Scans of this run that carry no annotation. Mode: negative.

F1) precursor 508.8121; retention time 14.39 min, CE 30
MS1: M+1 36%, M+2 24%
| m/e | Rel. Int. |
| ----- | ----- |
| 227.089 | 1 |
| 412.824 | 5 |
| 490.802 | 46 |
| 508.813 | 100 |

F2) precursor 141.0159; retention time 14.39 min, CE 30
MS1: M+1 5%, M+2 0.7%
| m/e | Rel. Int. |
| ----- | ----- |
| 59.013 | 100 |
| 65.804 | 4 |
| 67.084 | 5 |
| 78.243 | 5 |
| 85.796 | 6 |
| 94.640 | 6 |
| 125.385 | 5 |
| 138.412 | 5 |

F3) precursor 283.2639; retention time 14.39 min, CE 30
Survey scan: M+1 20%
| m/e | Rel. Int. |
| ----- | ----- |
| 282.956 | 1 |
| 283.264 | 100 |

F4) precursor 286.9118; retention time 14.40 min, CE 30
| m/e | Rel. Int. |
| ----- | ----- |
| 232.924 | 100 |

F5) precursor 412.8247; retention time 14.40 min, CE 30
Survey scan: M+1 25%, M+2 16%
| m/e | Rel. Int. |
| ----- | ----- |
| 82.953 | 2 |
| 370.869 | 1 |
| 412.825 | 100 |

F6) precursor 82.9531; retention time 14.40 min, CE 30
| m/e | Rel. Int. |
| ----- | ----- |
| 66.958 | 3 |
| 82.953 | 100 |

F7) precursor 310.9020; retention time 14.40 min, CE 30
| m/e | Rel. Int. |
| ----- | ----- |
| 274.881 | 100 |
| 292.891 | 59 |

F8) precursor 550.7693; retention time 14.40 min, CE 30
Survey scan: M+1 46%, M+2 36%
| m/e | Rel. Int. |
| ----- | ----- |
| 114.049 | 1 |
| 130.139 | 1 |
| 158.166 | 1 |
| 189.132 | 1 |
| 200.873 | 1 |
| 274.881 | 11 |
| 294.089 | 1 |
| 328.752 | 1 |
| 508.812 | 2 |
| 532.759 | 50 |
| 550.769 | 100 |

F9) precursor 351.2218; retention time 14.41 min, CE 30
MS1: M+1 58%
| m/e | Rel. Int. |
| ----- | ----- |
| 96.959 | 5 |
| 113.008 | 3 |
| 113.921 | 3 |
| 116.928 | 100 |
| 117.928 | 3 |
| 123.087 | 3 |
| 134.995 | 3 |
| 135.148 | 3 |
| 174.947 | 4 |
| 176.007 | 3 |
| 255.233 | 84 |
| 274.881 | 31 |
| 292.891 | 31 |
| 294.888 | 9 |
| 314.874 | 11 |
| 323.915 | 3 |
| 332.371 | 3 |
| 332.846 | 10 |

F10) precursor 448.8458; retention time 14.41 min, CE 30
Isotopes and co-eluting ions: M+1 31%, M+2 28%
| m/e | Rel. Int. |
| ----- | ----- |
| 412.825 | 100 |

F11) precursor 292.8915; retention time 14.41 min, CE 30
| m/e | Rel. Int. |
| ----- | ----- |
| 232.924 | 15 |
| 274.881 | 100 |
| 292.891 | 25 |

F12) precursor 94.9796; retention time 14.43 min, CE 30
| m/e | Rel. Int. |
| ----- | ----- |
| 76.969 | 100 |
| 94.980 | 26 |

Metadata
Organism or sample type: Mus musculus
Acquired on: Thermo Q Exactive HF-X Orbitrap
Preparation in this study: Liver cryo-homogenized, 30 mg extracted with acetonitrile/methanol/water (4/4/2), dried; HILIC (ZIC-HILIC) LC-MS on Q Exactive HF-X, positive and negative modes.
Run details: extract: acetonitrile/methanol/water 4/4/2; method: HILIC negative mode; material: Liver; genotype: wild type; treatment: fed (control)
Study: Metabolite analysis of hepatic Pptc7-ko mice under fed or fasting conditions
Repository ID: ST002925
